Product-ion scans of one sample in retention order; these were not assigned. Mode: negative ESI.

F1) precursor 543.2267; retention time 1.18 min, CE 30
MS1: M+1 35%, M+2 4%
[
[100.933, 1000]
[152.996, 192]
[158.975, 529]
[227.775, 42]
[338.373, 43]
]

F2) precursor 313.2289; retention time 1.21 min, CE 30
[
[99.081, 232]
[127.076, 54]
[127.112, 54]
[129.092, 614]
[139.112, 68]
[155.107, 79]
[171.102, 475]
[172.106, 89]
[173.107, 58]
[183.139, 1000]
[195.139, 539]
[201.113, 97]
[213.150, 202]
[277.217, 273]
[293.211, 47]
[295.229, 615]
[311.223, 97]
]

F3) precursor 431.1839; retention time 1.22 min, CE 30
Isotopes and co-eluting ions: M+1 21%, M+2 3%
[
[96.960, 109]
[96.969, 122]
[177.076, 128]
[206.068, 58]
[242.061, 55]
[257.073, 53]
[277.180, 75]
[293.212, 140]
[311.222, 1000]
[315.102, 62]
[331.870, 62]
[355.167, 503]
[385.179, 362]
[395.243, 881]
[406.161, 66]
[408.886, 64]
]

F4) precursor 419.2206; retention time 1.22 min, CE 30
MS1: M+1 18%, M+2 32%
[
[90.890, 768]
[150.019, 730]
[247.035, 910]
[293.907, 754]
[331.876, 771]
[333.766, 1000]
[351.182, 818]
]

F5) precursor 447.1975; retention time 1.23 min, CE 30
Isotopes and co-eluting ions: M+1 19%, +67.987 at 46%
[
[112.985, 529]
[139.113, 76]
[174.956, 181]
[193.084, 61]
[221.805, 43]
[233.117, 63]
[282.219, 41]
[293.212, 102]
[311.223, 1000]
[315.704, 46]
[333.206, 75]
[379.212, 118]
]

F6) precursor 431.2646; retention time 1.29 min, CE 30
[
[92.860, 105]
[96.970, 217]
[99.925, 130]
[103.128, 109]
[104.884, 107]
[104.936, 123]
[152.995, 235]
[235.747, 109]
[311.222, 1000]
[355.168, 929]
[385.178, 773]
[395.244, 455]
]

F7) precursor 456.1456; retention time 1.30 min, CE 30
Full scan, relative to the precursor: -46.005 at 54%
[
[86.943, 45]
[88.966, 49]
[99.925, 688]
[100.933, 1000]
[116.929, 205]
[131.923, 42]
[144.923, 210]
[148.813, 71]
[148.823, 132]
[148.833, 232]
[148.843, 128]
[148.853, 87]
[148.863, 61]
[265.889, 49]
[278.062, 60]
[322.051, 220]
[323.041, 47]
[347.990, 48]
[357.370, 44]
[385.245, 43]
[411.147, 171]
]

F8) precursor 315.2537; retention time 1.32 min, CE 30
[
[99.081, 99]
[100.084, 60]
[129.092, 230]
[130.095, 165]
[131.096, 70]
[171.102, 41]
[172.106, 49]
[173.108, 28]
[183.139, 295]
[184.142, 375]
[185.145, 335]
[195.140, 47]
[196.142, 63]
[197.145, 111]
[202.116, 66]
[203.118, 57]
[232.136, 28]
[279.223, 165]
[295.228, 32]
[297.232, 303]
[313.237, 28]
[315.252, 1000]
]

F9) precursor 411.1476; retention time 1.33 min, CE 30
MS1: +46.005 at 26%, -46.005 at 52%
[
[84.938, 214]
[96.969, 362]
[99.925, 361]
[100.933, 650]
[116.928, 1000]
[127.051, 341]
[152.904, 208]
[156.924, 254]
[265.147, 225]
[322.051, 621]
[337.314, 240]
[411.147, 287]
]

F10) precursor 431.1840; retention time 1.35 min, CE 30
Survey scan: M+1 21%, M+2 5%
[
[78.973, 304]
[96.969, 362]
[107.959, 325]
[113.900, 282]
[148.025, 283]
[152.996, 645]
[232.962, 324]
[250.941, 310]
[311.222, 883]
[355.168, 1000]
[385.178, 577]
[395.244, 843]
[425.807, 313]
]

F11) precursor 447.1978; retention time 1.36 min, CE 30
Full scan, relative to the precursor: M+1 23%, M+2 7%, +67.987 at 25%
[
[79.052, 55]
[85.072, 67]
[112.985, 498]
[163.858, 65]
[171.103, 65]
[174.956, 328]
[193.084, 70]
[219.100, 65]
[224.124, 58]
[233.116, 74]
[260.908, 60]
[293.212, 101]
[311.222, 1000]
[315.287, 69]
[333.205, 89]
[379.209, 111]
[382.113, 56]
[412.370, 69]
]

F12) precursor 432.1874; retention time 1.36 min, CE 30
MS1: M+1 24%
[
[91.045, 233]
[106.860, 280]
[127.988, 188]
[132.073, 185]
[148.815, 578]
[148.826, 392]
[148.835, 1000]
[148.846, 611]
[148.855, 323]
[148.865, 224]
[148.875, 193]
[148.883, 178]
[241.202, 218]
[297.153, 234]
[313.238, 442]
[324.351, 199]
[327.214, 254]
[359.952, 199]
]

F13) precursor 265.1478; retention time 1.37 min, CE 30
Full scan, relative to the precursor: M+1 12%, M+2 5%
[
[96.960, 852]
[265.148, 1000]
]

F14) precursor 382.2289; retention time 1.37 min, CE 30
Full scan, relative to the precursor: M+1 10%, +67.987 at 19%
[
[129.092, 142]
[130.095, 70]
[184.142, 53]
[201.113, 63]
[202.116, 75]
[223.095, 108]
[224.098, 95]
[224.135, 49]
[296.231, 95]
[297.153, 144]
[300.202, 55]
[313.239, 59]
[314.242, 1000]
[318.213, 112]
[336.223, 72]
[352.249, 93]
]

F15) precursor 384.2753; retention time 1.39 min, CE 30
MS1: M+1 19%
[
[81.124, 109]
[122.629, 148]
[133.481, 119]
[139.306, 114]
[173.487, 1000]
[243.979, 108]
[263.489, 119]
[299.734, 129]
[330.551, 121]
]

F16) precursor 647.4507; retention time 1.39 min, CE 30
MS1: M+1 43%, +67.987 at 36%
[
[102.054, 56]
[129.092, 76]
[174.956, 163]
[193.084, 81]
[223.095, 285]
[311.222, 368]
[313.238, 1000]
[317.209, 144]
[332.207, 64]
[333.207, 73]
[335.220, 479]
[353.788, 54]
[397.190, 236]
[485.857, 55]
[566.203, 58]
]

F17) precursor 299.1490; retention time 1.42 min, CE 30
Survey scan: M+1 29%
[
[77.979, 28]
[78.006, 31]
[81.937, 31]
[82.944, 30]
[85.067, 31]
[126.905, 44]
[185.008, 93]
[185.890, 39]
[220.106, 34]
[299.149, 1000]
]

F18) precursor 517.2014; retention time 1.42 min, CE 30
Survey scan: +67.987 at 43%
[
[96.969, 91]
[104.993, 50]
[112.985, 743]
[126.905, 185]
[223.095, 306]
[234.138, 62]
[277.217, 90]
[278.222, 174]
[297.153, 106]
[313.238, 1000]
[317.210, 223]
[335.220, 675]
[342.653, 61]
[381.226, 191]
[468.558, 58]
]

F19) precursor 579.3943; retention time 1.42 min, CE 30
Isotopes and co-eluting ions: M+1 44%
[
[100.933, 103]
[150.949, 41]
[158.975, 60]
[174.956, 167]
[182.967, 47]
[265.148, 1000]
[325.005, 46]
[376.780, 64]
[381.380, 48]
[397.190, 514]
[473.341, 43]
]

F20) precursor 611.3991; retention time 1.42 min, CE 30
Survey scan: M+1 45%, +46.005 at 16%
[
[148.814, 44]
[148.824, 65]
[148.835, 107]
[148.845, 60]
[297.153, 1000]
]

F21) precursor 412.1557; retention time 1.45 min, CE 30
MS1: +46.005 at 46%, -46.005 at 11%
[
[81.503, 47]
[99.926, 1000]
[100.934, 113]
[116.928, 53]
[162.638, 46]
[173.483, 262]
[173.493, 191]
]

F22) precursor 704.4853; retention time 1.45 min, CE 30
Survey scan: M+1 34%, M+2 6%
[
[85.064, 41]
[113.904, 43]
[158.121, 46]
[182.985, 45]
[207.821, 42]
[265.882, 49]
[305.908, 50]
[313.238, 153]
[314.241, 72]
[390.239, 1000]
[390.267, 54]
[404.908, 47]
[490.349, 46]
[616.283, 46]
]

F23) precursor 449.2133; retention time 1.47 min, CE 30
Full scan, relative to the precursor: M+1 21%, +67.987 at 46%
[
[112.985, 448]
[201.113, 77]
[223.095, 409]
[251.202, 50]
[252.205, 156]
[297.153, 80]
[313.238, 1000]
[317.209, 179]
[335.220, 369]
[381.226, 53]
]

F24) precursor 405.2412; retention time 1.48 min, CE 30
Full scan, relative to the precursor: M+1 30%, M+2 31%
[
[92.025, 767]
[148.841, 783]
[221.154, 920]
[234.917, 799]
[236.105, 958]
[240.984, 1000]
[286.073, 910]
[316.772, 952]
[384.778, 875]
]

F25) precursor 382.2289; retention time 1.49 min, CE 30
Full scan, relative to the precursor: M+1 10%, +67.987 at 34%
[
[129.092, 55]
[193.084, 41]
[201.113, 123]
[202.116, 116]
[223.095, 224]
[224.098, 201]
[278.221, 53]
[296.230, 89]
[297.153, 78]
[300.202, 53]
[313.238, 57]
[314.241, 1000]
[318.214, 128]
[336.224, 87]
[352.250, 55]
]

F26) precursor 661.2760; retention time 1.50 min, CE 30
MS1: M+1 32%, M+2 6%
[
[78.959, 203]
[152.996, 1000]
[171.006, 722]
[227.032, 45]
[241.011, 94]
[277.217, 161]
[279.232, 98]
[315.048, 84]
[433.236, 138]
[593.272, 382]
[661.276, 47]
]

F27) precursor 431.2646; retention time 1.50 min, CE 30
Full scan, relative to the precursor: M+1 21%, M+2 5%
[
[84.297, 215]
[84.385, 211]
[93.437, 197]
[107.614, 207]
[110.588, 247]
[152.996, 1000]
[158.978, 388]
[173.491, 533]
[293.211, 913]
[295.411, 233]
]

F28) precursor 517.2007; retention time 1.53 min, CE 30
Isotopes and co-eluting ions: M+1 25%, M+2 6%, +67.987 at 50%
[
[84.883, 85]
[112.985, 748]
[149.999, 82]
[206.081, 93]
[223.096, 316]
[277.218, 120]
[278.220, 276]
[297.154, 90]
[301.179, 84]
[313.238, 1000]
[317.211, 145]
[335.220, 462]
[381.226, 186]
]

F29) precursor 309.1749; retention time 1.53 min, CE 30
[
[83.014, 39]
[83.050, 68]
[96.960, 207]
[125.097, 81]
[137.097, 145]
[139.113, 93]
[151.112, 32]
[155.108, 92]
[163.113, 53]
[165.128, 131]
[167.108, 52]
[171.102, 142]
[181.123, 52]
[191.107, 29]
[193.123, 34]
[193.160, 45]
[209.118, 193]
[247.207, 112]
[263.201, 41]
[273.186, 30]
[291.196, 336]
[309.174, 1000]
]

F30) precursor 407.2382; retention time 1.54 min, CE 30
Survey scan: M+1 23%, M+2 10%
[
[135.029, 1000]
[151.030, 869]
[184.042, 861]
[222.111, 769]
[226.243, 856]
[254.017, 767]
[272.870, 773]
[287.820, 794]
]

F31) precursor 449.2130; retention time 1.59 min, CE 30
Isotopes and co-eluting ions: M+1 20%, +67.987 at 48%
[
[84.973, 122]
[94.131, 125]
[112.986, 516]
[132.134, 119]
[134.109, 146]
[180.982, 133]
[223.096, 489]
[251.202, 333]
[252.205, 894]
[270.966, 128]
[311.170, 158]
[312.172, 158]
[313.164, 145]
[313.239, 1000]
[335.220, 157]
[378.077, 131]
]

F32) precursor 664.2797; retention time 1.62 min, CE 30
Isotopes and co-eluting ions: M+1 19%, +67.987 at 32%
[
[152.996, 629]
[153.999, 101]
[223.001, 57]
[241.011, 154]
[279.233, 170]
[280.236, 274]
[315.048, 272]
[316.050, 128]
[595.290, 59]
[596.292, 1000]
]

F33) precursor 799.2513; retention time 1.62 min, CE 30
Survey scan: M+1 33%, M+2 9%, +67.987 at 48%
[
[131.160, 46]
[152.996, 307]
[176.195, 52]
[179.056, 61]
[238.855, 50]
[241.012, 53]
[279.233, 130]
[315.048, 175]
[330.981, 104]
[340.118, 45]
[482.380, 52]
[595.288, 1000]
]

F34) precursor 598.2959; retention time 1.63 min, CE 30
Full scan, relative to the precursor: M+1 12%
[
[78.959, 91]
[152.996, 1000]
[153.999, 180]
[155.000, 423]
[159.904, 46]
[223.001, 49]
[225.005, 97]
[235.216, 50]
[241.011, 145]
[242.015, 131]
[243.016, 246]
[244.019, 61]
[279.233, 271]
[280.236, 579]
[281.239, 257]
[282.242, 187]
[315.048, 119]
[316.052, 130]
[317.053, 321]
[318.056, 153]
[371.763, 47]
[598.297, 981]
]

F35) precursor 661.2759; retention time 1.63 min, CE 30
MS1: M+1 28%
[
[78.959, 222]
[97.055, 86]
[147.819, 70]
[148.815, 118]
[148.821, 154]
[148.827, 161]
[148.833, 437]
[148.839, 115]
[148.845, 135]
[148.851, 119]
[148.856, 87]
[152.996, 1000]
[171.006, 815]
[227.067, 183]
[277.218, 84]
[279.232, 162]
[330.121, 68]
[346.710, 72]
[406.885, 71]
[433.236, 206]
[593.273, 150]
[612.158, 68]
]

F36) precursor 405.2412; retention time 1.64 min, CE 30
[
[89.916, 857]
[113.921, 948]
[145.061, 1000]
[231.139, 784]
[268.991, 977]
[272.100, 795]
]

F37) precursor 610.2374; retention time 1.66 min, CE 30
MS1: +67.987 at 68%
[
[148.833, 51]
[152.996, 279]
[262.009, 59]
[277.217, 1000]
[280.020, 65]
[455.217, 80]
[474.262, 248]
[542.250, 289]
]

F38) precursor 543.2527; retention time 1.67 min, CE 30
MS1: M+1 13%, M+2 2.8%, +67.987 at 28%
[
[152.995, 262]
[277.217, 354]
[278.220, 1000]
[475.265, 79]
[543.253, 68]
]

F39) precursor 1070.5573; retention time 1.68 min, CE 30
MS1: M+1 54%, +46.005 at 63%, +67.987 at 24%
[
[152.996, 486]
[241.012, 172]
[279.232, 346]
[315.048, 257]
[595.289, 1000]
]

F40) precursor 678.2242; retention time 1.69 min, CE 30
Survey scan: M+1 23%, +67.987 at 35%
[
[112.985, 58]
[148.811, 96]
[148.818, 110]
[148.825, 117]
[148.832, 308]
[148.840, 133]
[148.847, 110]
[148.853, 80]
[148.860, 72]
[152.995, 114]
[277.217, 1000]
[291.342, 53]
[309.270, 46]
[343.110, 52]
[455.218, 106]
[474.262, 363]
[523.179, 64]
[542.250, 579]
]

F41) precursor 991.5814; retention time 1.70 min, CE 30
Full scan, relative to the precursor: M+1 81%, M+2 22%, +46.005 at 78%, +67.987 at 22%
[
[277.217, 1000]
[474.262, 166]
]

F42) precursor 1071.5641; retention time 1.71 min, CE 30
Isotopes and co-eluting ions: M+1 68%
[
[152.996, 764]
[183.874, 67]
[223.000, 93]
[241.012, 269]
[250.243, 67]
[269.216, 59]
[276.830, 63]
[279.232, 250]
[279.926, 61]
[280.236, 155]
[315.048, 303]
[316.051, 77]
[364.089, 59]
[496.397, 62]
[521.468, 59]
[595.288, 872]
[596.292, 1000]
[710.347, 68]
[785.636, 63]
]

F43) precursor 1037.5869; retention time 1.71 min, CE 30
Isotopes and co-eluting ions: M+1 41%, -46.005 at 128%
[
[152.995, 1000]
[171.006, 65]
[433.235, 670]
[520.267, 175]
]

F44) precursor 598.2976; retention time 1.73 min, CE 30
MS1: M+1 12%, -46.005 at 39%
[
[95.906, 44]
[152.995, 600]
[153.999, 173]
[155.000, 321]
[188.930, 39]
[223.001, 76]
[241.011, 138]
[242.015, 85]
[243.016, 131]
[279.233, 229]
[280.236, 455]
[281.239, 238]
[282.242, 195]
[303.709, 47]
[315.048, 60]
[316.052, 62]
[317.052, 213]
[318.057, 60]
[461.512, 43]
[501.052, 39]
[519.550, 41]
[598.296, 1000]
]

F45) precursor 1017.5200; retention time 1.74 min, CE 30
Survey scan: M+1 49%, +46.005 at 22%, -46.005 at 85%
[
[78.958, 46]
[82.867, 43]
[97.985, 44]
[105.088, 45]
[152.996, 1000]
[244.832, 48]
[262.009, 84]
[277.217, 105]
[280.019, 55]
[433.235, 577]
[455.218, 102]
[471.836, 40]
[520.270, 116]
[542.249, 443]
[631.072, 51]
[711.954, 56]
[810.742, 42]
]

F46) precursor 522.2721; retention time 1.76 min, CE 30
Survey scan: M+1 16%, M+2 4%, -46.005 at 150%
[
[152.996, 1000]
[153.999, 238]
[155.000, 299]
[171.006, 51]
[434.239, 45]
[435.241, 182]
]

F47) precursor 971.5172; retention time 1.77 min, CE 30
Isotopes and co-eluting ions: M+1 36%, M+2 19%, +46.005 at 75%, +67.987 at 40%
[
[277.217, 1000]
[474.264, 108]
]

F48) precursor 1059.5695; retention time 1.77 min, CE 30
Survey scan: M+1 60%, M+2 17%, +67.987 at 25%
[
[94.880, 54]
[111.889, 62]
[117.123, 54]
[120.136, 56]
[152.995, 242]
[277.217, 1000]
[340.350, 62]
[406.880, 76]
[422.314, 63]
[462.951, 58]
[474.262, 396]
[542.250, 332]
[772.449, 68]
]

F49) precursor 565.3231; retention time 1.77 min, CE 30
[
[100.933, 525]
[124.016, 53]
[148.814, 121]
[148.823, 153]
[148.834, 222]
[148.845, 158]
[148.855, 110]
[148.874, 46]
[158.975, 273]
[199.204, 56]
[277.217, 385]
[278.220, 1000]
[279.223, 635]
[280.226, 526]
[290.092, 42]
[426.158, 53]
[505.302, 100]
]

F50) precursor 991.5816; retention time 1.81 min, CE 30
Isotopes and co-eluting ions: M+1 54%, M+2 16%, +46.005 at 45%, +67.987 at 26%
[
[277.217, 1000]
[474.262, 194]
]

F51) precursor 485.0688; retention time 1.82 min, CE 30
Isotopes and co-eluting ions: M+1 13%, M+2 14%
[
[96.992, 182]
[152.984, 167]
[156.959, 116]
[230.978, 544]
[232.973, 125]
[240.998, 601]
[245.010, 114]
[248.988, 1000]
[250.984, 93]
[259.009, 234]
[268.993, 218]
[289.000, 557]
[307.010, 866]
[309.006, 632]
[327.016, 730]
[341.923, 75]
[347.021, 198]
[367.028, 976]
[385.038, 120]
[387.034, 687]
[449.031, 142]
[469.034, 96]
]

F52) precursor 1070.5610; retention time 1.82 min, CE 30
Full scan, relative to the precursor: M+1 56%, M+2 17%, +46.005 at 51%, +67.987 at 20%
[
[152.995, 340]
[241.012, 178]
[279.232, 268]
[306.121, 42]
[315.048, 214]
[366.349, 42]
[406.879, 58]
[415.225, 43]
[595.289, 1000]
[675.040, 43]
[737.575, 41]
[1061.781, 41]
]

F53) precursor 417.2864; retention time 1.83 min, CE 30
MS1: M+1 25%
[
[112.857, 912]
[129.137, 756]
[177.096, 792]
[218.160, 858]
[260.798, 914]
[275.067, 1000]
[297.242, 877]
]

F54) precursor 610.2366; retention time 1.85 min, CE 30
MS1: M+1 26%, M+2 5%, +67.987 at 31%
[
[152.996, 263]
[196.038, 53]
[262.010, 51]
[277.217, 1000]
[280.020, 72]
[455.217, 85]
[474.262, 399]
[542.250, 381]
]

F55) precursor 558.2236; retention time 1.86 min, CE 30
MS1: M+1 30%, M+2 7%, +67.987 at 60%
[
[152.995, 326]
[277.217, 1000]
[295.994, 48]
[474.262, 63]
]

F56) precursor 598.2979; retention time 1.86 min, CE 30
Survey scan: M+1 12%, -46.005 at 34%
[
[93.943, 85]
[150.139, 82]
[152.996, 595]
[153.999, 166]
[155.000, 253]
[241.011, 182]
[243.016, 189]
[277.217, 103]
[279.233, 327]
[280.236, 385]
[281.239, 172]
[282.241, 136]
[315.048, 130]
[316.052, 98]
[317.053, 118]
[399.720, 127]
[406.362, 99]
[406.449, 108]
[406.485, 91]
[516.886, 99]
[598.296, 1000]
]

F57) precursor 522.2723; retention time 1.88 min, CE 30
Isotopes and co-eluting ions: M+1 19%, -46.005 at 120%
[
[78.959, 52]
[152.995, 1000]
[153.999, 236]
[155.000, 291]
[171.006, 58]
[434.239, 54]
[435.242, 247]
]

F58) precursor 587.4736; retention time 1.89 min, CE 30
[
[75.983, 95]
[88.040, 637]
[201.193, 105]
[213.772, 107]
[270.207, 1000]
[271.211, 732]
[277.219, 117]
[279.009, 94]
[302.220, 134]
[315.254, 449]
[316.257, 351]
[481.090, 124]
[491.287, 102]
]

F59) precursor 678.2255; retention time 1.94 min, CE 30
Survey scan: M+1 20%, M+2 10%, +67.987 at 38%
[
[112.985, 121]
[152.995, 163]
[161.951, 43]
[196.038, 57]
[262.010, 56]
[277.217, 1000]
[277.303, 40]
[280.020, 55]
[286.972, 48]
[352.269, 47]
[354.049, 42]
[455.218, 143]
[474.262, 594]
[542.250, 812]
[564.231, 70]
[575.492, 47]
[610.241, 67]
[623.772, 54]
]

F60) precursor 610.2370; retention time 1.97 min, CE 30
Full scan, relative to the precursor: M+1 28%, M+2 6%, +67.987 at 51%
[
[152.996, 341]
[196.037, 50]
[214.049, 42]
[262.009, 110]
[277.217, 1000]
[280.020, 84]
[455.216, 117]
[474.262, 417]
[542.250, 497]
]

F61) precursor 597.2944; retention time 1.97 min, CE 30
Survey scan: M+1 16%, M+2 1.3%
[
[77.005, 33]
[78.959, 38]
[90.049, 32]
[132.977, 31]
[152.996, 701]
[153.999, 73]
[155.000, 142]
[223.001, 66]
[241.012, 220]
[242.015, 129]
[243.017, 161]
[279.233, 516]
[280.236, 324]
[281.239, 388]
[315.048, 171]
[316.052, 83]
[317.052, 177]
[325.184, 80]
[416.229, 53]
[597.294, 1000]
]

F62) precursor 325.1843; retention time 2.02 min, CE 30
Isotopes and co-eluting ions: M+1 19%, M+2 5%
[
[183.012, 53]
[325.184, 1000]
]

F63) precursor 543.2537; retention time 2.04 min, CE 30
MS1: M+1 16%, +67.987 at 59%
[
[83.028, 45]
[84.097, 43]
[152.995, 392]
[153.999, 62]
[277.217, 360]
[278.220, 1000]
[279.233, 139]
[280.020, 56]
[303.002, 47]
[407.290, 45]
[437.060, 58]
[467.982, 47]
[475.264, 94]
[543.255, 156]
]

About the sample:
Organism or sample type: Helicoverpa armigera
Mass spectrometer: Thermo Fusion Tribrid Orbitrap
Study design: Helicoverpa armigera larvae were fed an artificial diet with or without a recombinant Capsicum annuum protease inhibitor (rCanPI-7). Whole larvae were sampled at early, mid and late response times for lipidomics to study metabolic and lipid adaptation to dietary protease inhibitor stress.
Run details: medium: artificial diet; time: early response (0.5-6 h); treatment: artificial diet (control); material: whole larvae; method: negative mode
Data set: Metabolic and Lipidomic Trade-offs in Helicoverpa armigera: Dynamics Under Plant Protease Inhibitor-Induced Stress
